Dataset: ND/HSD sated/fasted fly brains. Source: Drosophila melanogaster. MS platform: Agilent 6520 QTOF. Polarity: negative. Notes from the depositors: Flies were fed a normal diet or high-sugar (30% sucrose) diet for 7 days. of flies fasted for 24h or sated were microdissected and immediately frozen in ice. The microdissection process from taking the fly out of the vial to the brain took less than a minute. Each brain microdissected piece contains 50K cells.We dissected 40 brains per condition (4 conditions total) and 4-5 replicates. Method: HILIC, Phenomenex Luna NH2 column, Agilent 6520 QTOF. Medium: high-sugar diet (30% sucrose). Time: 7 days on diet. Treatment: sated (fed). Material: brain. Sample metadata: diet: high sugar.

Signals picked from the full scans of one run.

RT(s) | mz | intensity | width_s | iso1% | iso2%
85 | 248.973 | 4.4e3 | 36 | - | -
86 | 210.925 | 2.9e3 | 24 | - | -
94 | 651.604 | 1.5e4 | 10 | 67 | 20
95 | 623.571 | 2.5e4 | 6 | - | -
95 | 624.566 | 1.9e4 | 9 | - | -
95 | 625.558 | 6.2e3 | 10 | 57 | -
95 | 609.557 | 2.3e3 | 8 | - | -
95 | 637.587 | 2.3e3 | 9 | 53 | -
96 | 651.602 | 1.9e4 | 7 | 54 | 16
96 | 595.540 | 9.3e3 | 8 | - | -
96 | 596.533 | 6.4e3 | 11 | - | -
98 | 698.412 | 3.4e3 | 9 | 49 | -
99 | 431.137 | 3.0e3 | 13 | - | -
100 | 564.343 | 1.3e4 | 12 | 38 | 11
100 | 431.140 | 2.8e3 | 14 | - | -
101 | 423.327 | 9.8e3 | 8 | 33 | 8
101 | 698.297 | 5.4e3 | 10 | 23 | -
101 | 165.040 | 5.2e3 | 10 | 20 | -
101 | 580.339 | 4.1e3 | 10 | 34 | -
102 | 339.233 | 3.8e4 | 8 | 26 | -
102 | 205.159 | 1.9e4 | 9 | 16 | -
102 | 336.327 | 1.9e4 | 6 | 23 | -
102 | 564.540 | 1.3e4 | 8 | 37 | 17
102 | 563.551 | 1.0e4 | 7 | - | -
102 | 536.509 | 7.1e3 | 6 | 37 | 27
102 | 535.518 | 5.5e3 | 6 | - | -
102 | 426.358 | 4.9e3 | 10 | 27 | 13
102 | 591.582 | 4.7e3 | 11 | 60 | 19
102 | 283.274 | 3.5e3 | 5 | - | -
102 | 366.338 | 2.4e3 | 6 | 34 | -
103 | 280.264 | 1.9e5 | 7 | 20 | -
103 | 600.517 | 1.7e4 | 7 | 56 | 45
103 | 282.277 | 1.1e4 | 8 | - | -
103 | 599.527 | 1.1e4 | 8 | - | -
103 | 572.485 | 9.9e3 | 7 | 50 | 44
103 | 627.558 | 6.6e3 | 9 | 53 | 52
103 | 300.270 | 6.3e3 | 7 | 20 | -
103 | 157.123 | 5.4e3 | 74 | - | -
103 | 253.217 | 4.4e3 | 7 | - | -
103 | 544.453 | 2.3e3 | 7 | 43 | -
104 | 278.248 | 2.4e4 | 9 | - | -
104 | 571.496 | 6.0e3 | 7 | - | -
104 | 186.113 | 4.8e3 | 7 | - | -
104 | 671.266 | 4.7e3 | 8 | 41 | 39
104 | 415.306 | 4.1e3 | 9 | 29 | -
104 | 341.246 | 3.1e3 | 10 | 29 | -
105 | 59.014 | 1.9e4 | 9 | - | -
105 | 387.274 | 8.0e3 | 8 | 30 | -
105 | 413.290 | 4.4e3 | 9 | 32 | -
105 | 389.286 | 2.3e3 | 9 | - | -
106 | 844.593 | 2.3e4 | 27 | 47 | 46
107 | 816.572 | 3.4e4 | 11 | 49 | 96
107 | 842.583 | 2.7e4 | 20 | 50 | -
107 | 840.573 | 1.5e4 | 11 | 54 | -
107 | 790.555 | 1.4e4 | 11 | 42 | 72
107 | 820.577 | 1.3e4 | 31 | - | -
107 | 356.280 | 1.0e4 | 5 | 26 | -
107 | 814.559 | 9.9e3 | 11 | 50 | -
107 | 354.265 | 7.3e3 | 6 | - | -
107 | 838.559 | 2.3e3 | 10 | 61 | -
108 | 788.544 | 4.6e3 | 10 | 47 | -
108 | 794.554 | 3.7e3 | 29 | 41 | 15
108 | 764.532 | 2.2e3 | 4 | 48 | 77
112 | 697.296 | 1.4e4 | 12 | - | -
112 | 821.579 | 5.3e3 | 33 | 52 | -
112 | 697.477 | 2.2e3 | 37 | - | -
113 | 695.311 | 3.2e4 | 12 | 42 | -
113 | 742.538 | 3.2e4 | 9 | 42 | 20
113 | 740.522 | 2.6e4 | 7 | 45 | -
113 | 728.558 | 2.3e4 | 12 | 41 | 15
113 | 726.543 | 2.1e4 | 9 | 49 | -
113 | 714.506 | 1.8e4 | 7 | 44 | -
113 | 738.506 | 1.5e4 | 7 | 43 | -
113 | 716.522 | 1.3e4 | 8 | 40 | 17
113 | 712.491 | 8.8e3 | 6 | 49 | -
113 | 687.542 | 7.8e3 | 13 | - | -
113 | 659.511 | 4.8e3 | 8 | 43 | -
113 | 688.531 | 4.0e3 | 6 | 51 | -
113 | 736.490 | 3.5e3 | 7 | 55 | -
113 | 679.317 | 3.0e3 | 12 | 45 | -
113 | 848.603 | 2.9e3 | 34 | - | -
113 | 141.016 | 2.2e3 | 19 | - | -
114 | 572.484 | 7.6e3 | 30 | 51 | 47
114 | 580.339 | 3.9e3 | 25 | 45 | -
114 | 116.962 | 3.0e3 | 37 | - | -
114 | 431.140 | 2.9e3 | 17 | 29 | -
114 | 598.507 | 2.2e3 | 19 | - | -
115 | 600.517 | 1.6e4 | 29 | 54 | 50
115 | 176.045 | 2.2e3 | 47 | - | -
117 | 599.527 | 1.1e4 | 30 | - | -
117 | 564.343 | 9.5e3 | 25 | - | -
117 | 232.923 | 2.7e3 | 22 | - | -
118 | 623.571 | 7.3e3 | 29 | - | -
118 | 597.489 | 2.8e3 | 5 | - | -
119 | 627.557 | 9.4e3 | 28 | 52 | -
119 | 624.562 | 8.9e3 | 27 | - | -
119 | 596.531 | 4.0e3 | 26 | - | -
119 | 194.939 | 2.3e3 | 37 | - | -
120 | 625.554 | 3.7e3 | 26 | - | -
120 | 595.540 | 3.6e3 | 27 | - | -
120 | 323.233 | 3.4e3 | 33 | - | -
120 | 626.556 | 3.1e3 | 32 | - | -
120 | 651.602 | 5.7e3 | 24 | 66 | -
120 | 630.554 | 2.2e3 | 28 | - | -
122 | 571.494 | 4.9e3 | 31 | - | -
122 | 563.550 | 1.0e4 | 25 | - | -
122 | 591.582 | 7.6e3 | 22 | - | -
122 | 424.330 | 4.5e3 | 32 | 19 | -
122 | 566.548 | 3.0e3 | 26 | - | -
123 | 366.337 | 2.9e3 | 26 | - | -
124 | 537.509 | 2.6e3 | 21 | - | -
125 | 564.540 | 1.5e4 | 25 | - | -
125 | 255.234 | 4.3e3 | 24 | 26 | -
125 | 535.519 | 4.2e3 | 25 | - | -
125 | 227.201 | 3.2e3 | 30 | 22 | -
125 | 597.500 | 2.2e3 | 12 | - | -
126 | 253.092 | 4.1e3 | 34 | 25 | -
126 | 445.198 | 2.7e3 | 41 | - | -
127 | 296.259 | 1.2e4 | 34 | - | -
127 | 239.060 | 7.4e3 | 31 | 23 | 15
127 | 536.508 | 6.9e3 | 25 | - | -
127 | 592.580 | 4.2e3 | 24 | - | -
127 | 312.254 | 2.8e3 | 40 | - | -
127 | 310.239 | 2.5e3 | 37 | - | -
128 | 565.541 | 5.6e3 | 25 | - | -
128 | 313.079 | 5.1e3 | 31 | - | -
128 | 341.245 | 4.2e3 | 31 | - | -
129 | 205.159 | 2.8e4 | 31 | 16 | -
129 | 336.327 | 2.2e4 | 26 | 28 | 6
129 | 423.326 | 1.2e4 | 32 | - | -
129 | 223.028 | 6.1e3 | 34 | - | -
129 | 186.113 | 3.4e3 | 35 | - | -
130 | 282.277 | 2.7e4 | 27 | - | -
130 | 294.243 | 9.5e3 | 33 | 19 | -
130 | 253.217 | 7.4e3 | 30 | - | -
130 | 283.276 | 5.8e3 | 34 | 16 | -
130 | 629.556 | 4.0e3 | 31 | - | -
130 | 308.295 | 3.4e3 | 27 | 25 | -
131 | 280.264 | 4.6e5 | 27 | 20 | -
131 | 278.248 | 5.4e4 | 27 | 24 | -
131 | 300.270 | 1.4e4 | 29 | - | -
131 | 292.228 | 8.6e3 | 29 | 24 | -
131 | 297.262 | 3.0e3 | 34 | - | -
132 | 254.247 | 7.6e3 | 30 | - | -
132 | 276.232 | 2.8e3 | 35 | - | -
134 | 152.930 | 4.4e3 | 33 | - | -
134 | 301.273 | 2.9e3 | 28 | - | -
136 | 123.011 | 2.5e3 | 24 | - | -
137 | 163.112 | 2.5e3 | 35 | - | -
138 | 150.933 | 5.8e3 | 34 | - | -
143 | 339.232 | 6.0e4 | 35 | 27 | -
146 | 421.154 | 2.5e3 | 30 | 30 | 45
147 | 178.087 | 4.5e3 | 21 | - | -
147 | 186.973 | 2.7e3 | 34 | 14 | -
150 | 966.000 | 2.9e4 | 18 | - | -
150 | 955.972 | 2.4e4 | 18 | 20 | -
150 | 999.920 | 1.1e4 | 25 | - | -
150 | 1001.919 | 1.0e4 | 24 | 20 | 5
150 | 982.992 | 9.4e3 | 19 | 25 | -
150 | 968.000 | 7.0e3 | 18 | - | -
150 | 997.014 | 3.3e3 | 19 | - | -
150 | 174.956 | 2.1e3 | 14 | - | -
152 | 311.201 | 5.0e3 | 7 | - | -
153 | 482.327 | 2.4e3 | 7 | 34 | -
154 | 966.997 | 3.5e4 | 18 | - | -
154 | 119.036 | 1.3e4 | 32 | - | -
154 | 369.243 | 1.2e4 | 7 | 35 | -
154 | 957.970 | 7.9e3 | 18 | 21 | 5
154 | 1033.988 | 3.5e3 | 24 | 27 | -
154 | 143.107 | 2.4e3 | 39 | - | -
154 | 1000.924 | 2.3e3 | 24 | - | -
155 | 996.011 | 1.4e4 | 20 | - | -
155 | 235.180 | 4.4e3 | 12 | - | -
155 | 1015.985 | 3.0e3 | 18 | - | -
156 | 794.552 | 4.2e3 | 7 | 41 | 24
157 | 151.040 | 4.1e4 | 10 | 10 | 1
157 | 233.154 | 2.8e4 | 5 | - | -
157 | 845.597 | 6.7e3 | 6 | - | -
157 | 846.604 | 6.3e3 | 5 | 45 | 24
157 | 788.545 | 4.6e3 | 7 | 46 | -
157 | 821.580 | 4.0e3 | 8 | 58 | 19
158 | 816.572 | 2.6e4 | 6 | 48 | 100
158 | 264.160 | 2.2e4 | 12 | 20 | -
158 | 790.556 | 1.2e4 | 6 | 48 | 69
158 | 840.575 | 1.1e4 | 6 | 49 | -
158 | 843.589 | 8.7e3 | 6 | - | -
158 | 814.559 | 7.5e3 | 6 | 57 | -
158 | 401.302 | 2.8e3 | 5 | 35 | -
158 | 303.202 | 2.6e3 | 8 | 23 | -
158 | 764.531 | 2.3e3 | 7 | - | -
158 | 341.279 | 2.2e3 | 4 | - | -
160 | 580.350 | 1.6e4 | 5 | 30 | 56
160 | 578.344 | 1.3e4 | 6 | 35 | -
160 | 176.071 | 1.1e4 | 9 | 15 | -
160 | 433.236 | 2.7e3 | 7 | 33 | -
161 | 554.333 | 1.6e4 | 6 | 30 | 50
161 | 552.329 | 1.4e4 | 6 | 29 | -
161 | 407.220 | 2.8e3 | 6 | - | -
161 | 435.250 | 2.7e3 | 5 | - | -
162 | 192.066 | 3.8e3 | 9 | - | -
